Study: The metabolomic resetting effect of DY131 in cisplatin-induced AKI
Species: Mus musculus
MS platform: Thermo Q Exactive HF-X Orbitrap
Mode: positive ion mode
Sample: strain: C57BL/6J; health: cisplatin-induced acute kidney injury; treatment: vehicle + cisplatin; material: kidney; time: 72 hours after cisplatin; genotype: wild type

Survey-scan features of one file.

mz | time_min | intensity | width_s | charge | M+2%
252.2 | 4.78 | 1.3e5 | 6 | - | -
419.3 | 4.78 | 3.6e4 | 12 | - | -
271.1 | 4.80 | 1.4e5 | 6 | - | -
347.1 | 4.80 | 1.1e5 | 4 | - | -
176.1 | 4.92 | 2.8e5 | 6 | - | -
247.2 | 4.93 | 3.4e5 | 7 | - | -
306.1 | 4.95 | 2.2e5 | 4 | - | -
162.1 | 4.96 | 1.1e5 | 5 | - | -
196.0 | 4.96 | 9.0e4 | 18 | - | -
271.1 | 4.98 | 1.8e5 | 6 | - | -
185.0 | 4.98 | 1.1e5 | 20 | - | -
298.0 | 4.98 | 6.8e4 | 17 | - | -
189.1 | 4.99 | 2.2e5 | 5 | - | -
202.1 | 4.99 | 1.6e5 | 21 | - | -
255.1 | 4.99 | 1.2e5 | 7 | - | -
342.2 | 4.99 | 1.2e5 | 4 | - | -
250.1 | 4.99 | 9.7e4 | 7 | - | -
293.1 | 4.99 | 7.4e4 | 6 | - | -
158.1 | 4.99 | 6.6e4 | 14 | - | -
359.2 | 4.99 | 5.1e4 | 7 | - | -
228.1 | 5.01 | 2.3e5 | 7 | - | -
186.1 | 5.01 | 1.2e5 | 3 | - | -
266.1 | 5.01 | 7.6e4 | 4 | - | -
172.1 | 5.01 | 4.1e4 | 15 | - | -
183.1 | 5.03 | 3.0e5 | 5 | - | -
177.1 | 5.04 | 6.7e4 | 8 | - | -
95.1 | 5.04 | 5.1e4 | 18 | - | -
239.1 | 5.04 | 4.8e4 | 7 | - | -
211.1 | 5.04 | 4.3e4 | 4 | - | -
279.0 | 5.04 | 3.3e4 | 7 | - | -
91.1 | 5.04 | 2.6e4 | 8 | - | -
85.1 | 5.06 | 1.8e5 | 7 | - | -
237.1 | 5.06 | 1.0e5 | 8 | - | -
256.3 | 5.06 | 6.5e4 | 6 | - | -
256.1 | 5.06 | 6.0e4 | 7 | - | -
139.1 | 5.06 | 4.9e4 | 7 | - | -
144.1 | 5.07 | 1.4e5 | 12 | - | -
200.1 | 5.07 | 1.2e5 | 5 | - | -
323.0 | 5.07 | 9.6e4 | 16 | - | -
226.2 | 5.07 | 8.4e4 | 15 | - | -
339.0 | 5.07 | 8.3e4 | 17 | - | -
201.0 | 5.07 | 8.0e4 | 17 | - | -
234.1 | 5.07 | 6.7e4 | 7 | - | -
88.1 | 5.07 | 5.7e4 | 16 | - | -
146.0 | 5.07 | 4.1e4 | 12 | - | -
90.0 | 5.09 | 7.6e4 | 19 | - | -
341.2 | 5.09 | 4.9e4 | 6 | - | -
249.1 | 5.10 | 3.8e4 | 6 | - | -
346.2 | 5.10 | 3.3e4 | 5 | - | -
536.1 | 5.10 | 2.8e4 | 10 | - | -
157.1 | 5.10 | 2.2e4 | 10 | - | -
138.1 | 5.12 | 3.5e5 | 4 | - | -
189.1 | 5.12 | 1.3e5 | 6 | - | -
221.1 | 5.12 | 4.6e4 | 7 | - | -
124.1 | 5.12 | 4.3e4 | 9 | - | -
111.1 | 5.15 | 3.5e5 | 15 | - | -
215.1 | 5.15 | 1.2e5 | 8 | - | -
175.0 | 5.15 | 6.1e4 | 12 | - | -
268.1 | 5.15 | 4.9e4 | 17 | - | -
232.0 | 5.15 | 3.7e4 | 5 | - | -
74.1 | 5.15 | 2.7e4 | 7 | - | -
248.0 | 5.15 | 2.6e4 | 4 | - | -
228.2 | 5.15 | 2.4e4 | 4 | - | -
260.1 | 5.16 | 2.2e5 | 4 | - | -
101.1 | 5.16 | 1.8e5 | 27 | - | -
212.1 | 5.16 | 1.4e5 | 4 | 1 | -
83.1 | 5.16 | 1.4e5 | 20 | - | -
129.1 | 5.16 | 6.3e4 | 12 | - | -
180.0 | 5.16 | 6.3e4 | 15 | - | -
281.0 | 5.16 | 5.1e4 | 4 | - | -
194.2 | 5.16 | 3.9e4 | 7 | - | -
297.0 | 5.16 | 3.4e4 | 9 | - | -
115.1 | 5.16 | 3.2e4 | 7 | - | -
139.0 | 5.18 | 1.8e5 | 21 | - | -
100.1 | 5.18 | 1.4e5 | 32 | - | -
262.2 | 5.18 | 1.2e5 | 4 | - | -
217.1 | 5.18 | 9.3e4 | 6 | - | -
288.1 | 5.20 | 2.6e5 | 4 | 1 | -
195.0 | 5.20 | 7.9e4 | 20 | - | -
225.0 | 5.20 | 7.6e4 | 18 | - | -
309.2 | 5.20 | 6.5e4 | 6 | - | -
153.1 | 5.21 | 2.7e5 | 5 | - | -
320.1 | 5.21 | 1.4e5 | 6 | - | -
205.1 | 5.21 | 1.3e5 | 5 | - | -
263.1 | 5.21 | 1.3e5 | 4 | - | -
241.0 | 5.21 | 1.3e5 | 19 | - | -
155.1 | 5.21 | 9.9e4 | 13 | - | -
159.0 | 5.21 | 7.8e4 | 7 | - | -
359.1 | 5.21 | 6.8e4 | 4 | - | -
227.1 | 5.21 | 4.8e4 | 4 | - | -
184.1 | 5.23 | 1.1e5 | 3 | - | -
304.1 | 5.23 | 7.5e4 | 4 | - | -
361.1 | 5.23 | 4.3e4 | 4 | - | -
307.1 | 5.23 | 4.2e4 | 4 | - | -
375.1 | 5.23 | 4.1e4 | 7 | - | -
125.1 | 5.24 | 1.0e5 | 17 | - | -
270.0 | 5.27 | 3.2e5 | 5 | - | -
287.0 | 5.27 | 1.3e5 | 7 | 1 | -
1001.1 | 5.29 | 3.3e5 | 4 | - | -
1018.1 | 5.29 | 3.3e5 | 4 | - | -
330.0 | 5.29 | 3.3e5 | 9 | - | -
378.0 | 5.29 | 2.3e5 | 5 | - | -
200.1 | 5.29 | 1.4e5 | 5 | - | -
94.1 | 5.29 | 1.4e5 | 7 | - | -
298.1 | 5.29 | 1.1e5 | 9 | - | -
914.2 | 5.29 | 8.7e4 | 6 | - | -
154.0 | 5.30 | 3.6e5 | 5 | - | -
292.0 | 5.30 | 1.4e5 | 16 | - | -
303.1 | 5.30 | 1.2e5 | 11 | - | -
312.0 | 5.30 | 1.0e5 | 5 | - | -
387.0 | 5.32 | 1.9e5 | 8 | - | -
310.1 | 5.32 | 1.7e5 | 15 | - | -
230.0 | 5.32 | 1.2e5 | 9 | - | -
196.0 | 5.33 | 1.1e5 | 7 | - | -
414.0 | 5.35 | 3.7e5 | 10 | - | -
99.1 | 5.35 | 2.9e5 | 13 | - | -
232.1 | 5.35 | 1.8e5 | 7 | - | -
395.5 | 5.35 | 8.8e4 | 4 | - | -
254.1 | 5.35 | 7.0e4 | 6 | - | -
398.0 | 5.36 | 9.6e4 | 6 | - | -
88.1 | 5.36 | 5.6e4 | 10 | - | -
323.0 | 5.36 | 4.8e4 | 14 | - | -
148.1 | 5.38 | 3.2e5 | 6 | - | -
124.1 | 5.38 | 1.3e5 | 6 | - | -
359.1 | 5.38 | 6.9e4 | 8 | - | -
288.3 | 5.38 | 3.5e4 | 5 | - | -
178.1 | 5.38 | 2.8e4 | 4 | - | -
219.0 | 5.39 | 3.8e5 | 5 | - | -
263.1 | 5.39 | 2.9e5 | 9 | - | -
122.1 | 5.39 | 2.7e5 | 12 | - | -
159.1 | 5.39 | 2.7e5 | 6 | - | -
344.0 | 5.39 | 1.9e5 | 5 | - | -
383.1 | 5.39 | 1.9e5 | 5 | - | -
391.1 | 5.39 | 1.2e5 | 5 | - | -
271.2 | 5.39 | 1.1e5 | 8 | - | -
228.1 | 5.39 | 9.7e4 | 11 | - | -
89.1 | 5.39 | 8.2e4 | 17 | - | -
344.2 | 5.39 | 7.7e4 | 6 | - | -
469.0 | 5.39 | 6.8e4 | 5 | - | -
110.1 | 5.39 | 4.1e4 | 13 | - | -
279.0 | 5.41 | 1.6e5 | 8 | - | -
243.1 | 5.41 | 1.4e5 | 5 | - | -
261.1 | 5.43 | 1.1e5 | 8 | - | -
332.0 | 5.43 | 7.4e4 | 8 | - | -
203.3 | 5.44 | 2.4e5 | 5 | - | -
91.1 | 5.44 | 1.8e5 | 6 | - | -
147.0 | 5.44 | 1.6e5 | 41 | - | -
407.1 | 5.44 | 7.4e4 | 7 | - | -
155.1 | 5.47 | 1.4e5 | 14 | - | -
222.9 | 5.47 | 1.2e5 | 15 | - | -
196.0 | 5.47 | 6.3e4 | 6 | - | -
256.3 | 5.47 | 6.2e4 | 30 | - | -
108.1 | 5.47 | 5.3e4 | 7 | - | -
430.2 | 5.49 | 1.5e5 | 5 | - | -
361.1 | 5.49 | 7.4e4 | 5 | - | -
231.1 | 5.49 | 6.4e4 | 10 | - | -
128.1 | 5.50 | 2.5e5 | 13 | - | -
98.1 | 5.50 | 1.4e5 | 6 | - | -
103.1 | 5.50 | 1.3e5 | 7 | - | -
200.1 | 5.50 | 9.3e4 | 7 | - | -
75.1 | 5.50 | 8.4e4 | 4 | - | -
146.0 | 5.50 | 5.0e4 | 7 | - | -
307.0 | 5.52 | 1.9e5 | 4 | - | -
157.1 | 5.52 | 1.9e5 | 3 | - | -
314.9 | 5.52 | 1.8e5 | 6 | - | -
174.1 | 5.52 | 1.5e5 | 6 | - | -
101.1 | 5.52 | 1.1e5 | 3 | - | -
446.1 | 5.52 | 4.4e4 | 4 | - | -
339.1 | 5.53 | 2.0e5 | 4 | - | -
194.0 | 5.56 | 3.2e5 | 5 | - | -
189.1 | 5.56 | 1.6e5 | 8 | - | -
242.1 | 5.56 | 1.5e5 | 4 | - | -
227.0 | 5.56 | 1.3e5 | 3 | - | -
316.9 | 5.58 | 3.2e5 | 6 | - | -
201.9 | 5.58 | 2.2e5 | 6 | - | -
279.0 | 5.58 | 1.3e5 | 11 | - | -
184.9 | 5.59 | 2.4e5 | 6 | - | -
866.7 | 5.59 | 1.7e5 | 5 | - | -
488.8 | 5.59 | 1.5e5 | 6 | - | -
804.7 | 5.59 | 1.4e5 | 6 | - | -
380.8 | 5.59 | 1.2e5 | 5 | - | -
706.7 | 5.59 | 6.9e4 | 5 | - | -
960.7 | 5.61 | 3.9e5 | 5 | 1 | -
1020.7 | 5.61 | 3.1e5 | 4 | - | -
112.9 | 5.61 | 2.3e5 | 7 | - | -
584.8 | 5.61 | 2.3e5 | 5 | - | -
728.8 | 5.61 | 2.3e5 | 4 | - | -
280.9 | 5.61 | 2.2e5 | 6 | - | -
378.8 | 5.61 | 2.0e5 | 6 | - | -
318.9 | 5.61 | 1.9e5 | 5 | - | -
220.9 | 5.61 | 1.5e5 | 7 | - | -
586.8 | 5.61 | 1.4e5 | 5 | - | -
806.7 | 5.61 | 1.1e5 | 5 | - | -
82.0 | 5.61 | 7.3e4 | 6 | - | -
166.0 | 5.61 | 6.4e4 | 6 | - | -
486.8 | 5.62 | 3.1e5 | 5 | - | -
826.8 | 5.62 | 3.0e5 | 4 | - | -
570.8 | 5.62 | 2.8e5 | 6 | - | -
414.9 | 5.62 | 1.1e5 | 8 | - | -
670.8 | 5.62 | 1.0e5 | 5 | - | -
